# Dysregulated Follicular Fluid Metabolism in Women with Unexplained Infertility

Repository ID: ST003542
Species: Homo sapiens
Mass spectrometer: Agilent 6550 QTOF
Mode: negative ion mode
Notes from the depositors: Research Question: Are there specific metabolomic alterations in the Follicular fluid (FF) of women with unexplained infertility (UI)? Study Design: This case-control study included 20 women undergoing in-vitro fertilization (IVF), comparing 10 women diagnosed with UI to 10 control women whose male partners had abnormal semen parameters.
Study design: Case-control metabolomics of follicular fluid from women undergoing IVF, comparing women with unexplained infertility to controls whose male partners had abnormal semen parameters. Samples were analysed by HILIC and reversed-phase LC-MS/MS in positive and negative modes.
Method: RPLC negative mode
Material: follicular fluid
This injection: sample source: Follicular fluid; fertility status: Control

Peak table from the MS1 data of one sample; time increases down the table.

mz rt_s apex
484.996 475 2.2e3
445.287 475 1.6e3
277.140 475 9.2e2
709.023 475 7.9e2
339.248 475 7.5e2
586.000 475 4.9e2
528.999 477 2.4e3
479.250 477 2.2e3
506.996 477 2.1e3
394.989 477 2.1e3
520.995 477 2.1e3
404.989 477 2.0e3
447.299 477 1.7e3
220.985 477 1.5e3
468.276 477 1.1e3
288.994 477 1.1e3
186.996 477 1.1e3
210.996 477 9.0e2
249.144 477 7.4e2
405.280 477 6.8e2
479.298 477 6.1e2
452.992 480 2.3e3
446.990 480 2.3e3
354.986 480 2.2e3
559.001 480 2.1e3
563.006 480 2.1e3
356.985 480 1.6e3
326.990 480 1.3e3
703.013 480 9.2e2
471.236 480 7.5e2
476.996 484 2.5e3
567.307 484 2.2e3
464.995 484 2.0e3
384.989 484 1.9e3
320.982 484 1.2e3
112.984 484 1.1e3
299.012 484 9.9e2
507.205 484 8.4e2
188.994 484 6.1e2
474.993 486 2.2e3
567.312 486 2.2e3
340.989 486 1.9e3
280.985 486 1.8e3
312.991 486 1.3e3
268.989 486 1.3e3
245.000 486 1.1e3
274.990 486 1.1e3
679.010 486 1.0e3
162.998 486 1.0e3
473.307 486 6.5e2
363.250 486 6.5e2
440.990 488 2.3e3
560.221 488 2.1e3
422.992 488 2.0e3
593.009 488 2.0e3
376.987 488 1.8e3
364.988 488 1.8e3
318.986 488 1.5e3
227.198 488 1.5e3
268.983 488 1.4e3
196.987 488 9.1e2
206.989 488 8.0e2
608.339 488 7.9e2
548.999 490 2.4e3
424.991 490 2.3e3
316.985 490 2.1e3
518.998 490 2.1e3
244.982 490 1.2e3
193.085 490 1.0e3
144.990 490 8.7e2
625.352 490 8.6e2
543.001 494 2.2e3
442.992 494 2.2e3
168.833 494 2.1e3
591.004 494 2.1e3
538.999 494 2.0e3
318.989 494 1.5e3
344.988 494 1.3e3
132.989 494 9.2e2
307.153 494 8.6e2
287.218 494 8.3e2
249.147 494 7.6e2
500.992 496 2.2e3
544.998 496 2.2e3
292.982 496 1.6e3
269.208 496 1.3e3
182.986 496 1.1e3
333.208 496 8.2e2
165.835 496 5.8e2
597.007 497 2.4e3
589.001 497 2.3e3
585.002 497 2.3e3
516.996 497 2.3e3
575.007 497 2.2e3
571.003 497 2.1e3
312.202 497 2.0e3
631.008 497 2.0e3
484.990 497 2.0e3
228.987 497 1.8e3
635.010 497 1.7e3
272.992 497 1.4e3
260.994 497 1.3e3
513.298 497 1.2e3
162.017 497 1.1e3
611.373 497 9.3e2
200.994 497 8.3e2
167.017 497 7.2e2
482.992 500 2.3e3
611.009 500 2.1e3
595.007 500 2.0e3
295.223 500 2.0e3
663.010 500 1.8e3
324.991 500 1.6e3
463.257 500 1.5e3
350.988 500 1.4e3
202.992 500 1.2e3
222.996 500 1.2e3
405.254 500 8.4e2
737.024 500 8.4e2
497.286 500 8.1e2
436.989 503 2.5e3
547.001 503 2.4e3
504.995 503 2.4e3
448.992 503 2.3e3
333.113 503 2.2e3
563.000 503 2.1e3
607.006 503 2.1e3
621.008 503 2.1e3
629.007 503 2.0e3
593.001 503 2.0e3
498.990 503 2.0e3
331.221 503 1.8e3
362.991 503 1.7e3
647.013 503 1.7e3
300.989 503 1.6e3
262.993 503 1.4e3
294.985 503 1.4e3
270.980 503 1.3e3
370.990 503 1.3e3
731.020 503 9.4e2
186.997 503 9.0e2
410.219 503 8.0e2
561.000 508 2.5e3
576.276 508 2.5e3
603.005 508 2.1e3
633.008 508 2.0e3
655.010 508 1.8e3
463.302 508 1.7e3
693.018 508 1.5e3
253.212 508 1.5e3
574.241 508 1.2e3
337.232 508 1.2e3
258.993 508 1.1e3
256.983 508 1.1e3
206.991 508 1.0e3
210.995 508 1.0e3
335.219 508 8.2e2
573.002 512 2.4e3
617.004 512 2.2e3
615.006 512 2.0e3
557.001 512 2.0e3
670.212 512 2.0e3
665.013 512 1.9e3
645.010 512 1.9e3
659.015 512 1.8e3
334.988 512 1.7e3
441.259 512 1.7e3
231.003 512 1.2e3
703.023 512 1.1e3
128.994 512 1.0e3
238.990 512 1.0e3
672.210 515 1.9e3
664.196 515 1.8e3
666.192 515 1.6e3
510.237 515 1.5e3
280.988 515 1.3e3
395.255 515 1.2e3
405.261 515 1.2e3
218.989 515 1.1e3
527.297 515 8.6e2
303.228 521 2.4e3
636.253 521 2.3e3
407.275 521 1.9e3
646.210 521 1.7e3
441.251 521 1.4e3
307.200 521 1.0e3
319.223 525 9.7e2
430.989 530 1.8e3
363.249 530 1.7e3
333.216 530 1.5e3
691.016 530 1.5e3
612.325 533 1.4e3
492.302 533 1.2e3
224.065 533 1.2e3
319.259 533 1.1e3
999.628 533 9.9e2
102.955 533 8.6e2
202.990 533 8.0e2
592.296 538 1.6e3
671.009 538 1.6e3
723.021 538 1.4e3
433.291 538 1.3e3
351.248 538 1.3e3
931.608 538 1.2e3
644.196 538 1.1e3
471.223 538 1.1e3
747.026 538 8.8e2
806.493 541 1.5e3
699.014 541 1.5e3
510.991 541 1.5e3
650.217 541 1.5e3
318.990 541 1.2e3
705.018 541 1.2e3
451.301 541 9.5e2
242.077 541 7.4e2
480.982 545 2.1e3
642.194 545 2.1e3
383.233 545 2.0e3
304.989 545 1.7e3
976.638 545 1.7e3
377.262 545 1.6e3
697.015 545 1.6e3
685.013 545 1.5e3
274.993 545 1.2e3
338.266 545 1.1e3
638.262 545 1.1e3
166.992 545 8.7e2
640.197 550 2.4e3
689.014 550 1.7e3
683.015 550 1.7e3
571.284 550 1.7e3
703.014 550 1.4e3
717.019 550 1.2e3
526.344 554 2.3e3
648.210 554 1.9e3
524.325 554 1.8e3
646.213 554 1.7e3
715.020 554 1.6e3
497.288 554 1.4e3
643.283 554 1.3e3
268.989 554 1.2e3
305.243 554 1.1e3
820.512 554 1.1e3
462.299 560 2.5e3
538.262 560 2.0e3
608.325 560 1.8e3
409.290 560 1.7e3
418.995 560 1.6e3
607.322 560 1.6e3
412.285 560 1.5e3
455.367 560 1.2e3
643.233 560 1.1e3
425.323 564 1.7e3
753.025 564 1.1e3
791.022 564 9.7e2
270.979 564 9.6e2
805.026 564 8.1e2
457.232 569 2.3e3
552.366 569 1.6e3
677.014 569 1.6e3
538.995 569 1.5e3
422.225 569 1.2e3
447.250 573 2.2e3
409.234 573 2.0e3
224.996 573 1.3e3
672.222 577 1.2e3
276.990 577 1.1e3
202.992 577 9.9e2
417.297 581 2.2e3
337.201 581 1.8e3
678.246 581 1.6e3
719.014 581 1.6e3
405.296 581 1.6e3
733.009 581 1.5e3
230.987 581 1.5e3
252.989 581 1.4e3
435.245 585 2.1e3
312.993 585 1.7e3
415.221 585 1.6e3
324.992 585 1.6e3
741.019 585 1.4e3
487.336 589 2.5e3
606.998 589 1.8e3
783.012 589 1.7e3
306.990 589 1.6e3
761.012 589 1.6e3
549.371 589 1.5e3
861.022 595 1.8e3
376.988 595 1.8e3
835.013 595 1.7e3
683.006 595 1.7e3
314.988 595 1.7e3
859.023 595 1.7e3
809.016 595 1.7e3
793.006 595 1.6e3
454.999 595 1.6e3
711.005 595 1.6e3
887.017 595 1.6e3
811.009 595 1.6e3
745.015 595 1.6e3
747.013 595 1.6e3
773.007 595 1.5e3
841.018 595 1.4e3
819.010 599 1.9e3
865.017 599 1.9e3
771.007 599 1.9e3
755.007 599 1.9e3
801.017 599 1.8e3
468.997 599 1.8e3
847.012 599 1.8e3
639.008 599 1.8e3
815.012 599 1.8e3
779.006 599 1.8e3
244.984 599 1.8e3
705.006 599 1.8e3
805.008 599 1.7e3
799.007 599 1.7e3
827.010 599 1.7e3
689.001 599 1.7e3
807.004 599 1.7e3
350.990 599 1.7e3
817.013 599 1.7e3
735.014 599 1.7e3
739.004 599 1.6e3
845.014 599 1.6e3
787.006 599 1.6e3
342.991 599 1.6e3
863.019 599 1.6e3
837.010 599 1.6e3
731.012 599 1.5e3
885.013 599 1.5e3
715.008 599 1.5e3
843.017 599 1.5e3
803.013 599 1.5e3
857.011 599 1.5e3
725.017 599 1.4e3
430.996 604 1.9e3
869.011 604 1.9e3
220.983 604 1.8e3
422.995 604 1.8e3
673.009 604 1.7e3
472.994 604 1.7e3
795.010 604 1.7e3
561.003 604 1.7e3
153.866 604 1.7e3
797.014 604 1.7e3
889.014 604 1.7e3
853.010 604 1.7e3
717.003 604 1.6e3
849.013 604 1.6e3
891.016 604 1.6e3
829.013 604 1.6e3
763.006 604 1.6e3
246.993 604 1.6e3
871.012 604 1.6e3
232.985 604 1.5e3
729.012 604 1.5e3
635.003 604 1.5e3
803.005 604 1.4e3
813.003 604 1.4e3
533.003 604 1.3e3
508.878 608 2.2e3
915.016 608 2.0e3
893.015 608 2.0e3
362.996 608 1.9e3
487.000 608 1.9e3
506.881 608 1.9e3
833.012 608 1.8e3
943.019 608 1.8e3
903.012 608 1.8e3
895.011 608 1.8e3
825.010 608 1.8e3
777.007 608 1.8e3
875.010 608 1.7e3
328.989 608 1.7e3
929.023 608 1.7e3
867.015 608 1.7e3
298.992 608 1.7e3
542.999 608 1.7e3
967.016 608 1.6e3
899.011 608 1.6e3
923.022 608 1.6e3
905.012 608 1.6e3
911.017 608 1.6e3
831.013 608 1.6e3
917.016 608 1.6e3
931.019 608 1.6e3
925.012 608 1.6e3
935.016 608 1.6e3
909.019 608 1.6e3
913.018 608 1.6e3
877.008 608 1.5e3
464.995 608 1.4e3
993.020 608 1.4e3
951.018 608 1.4e3
821.002 608 1.4e3
540.842 612 2.5e3
957.016 612 1.8e3
945.017 612 1.8e3
578.798 612 1.7e3
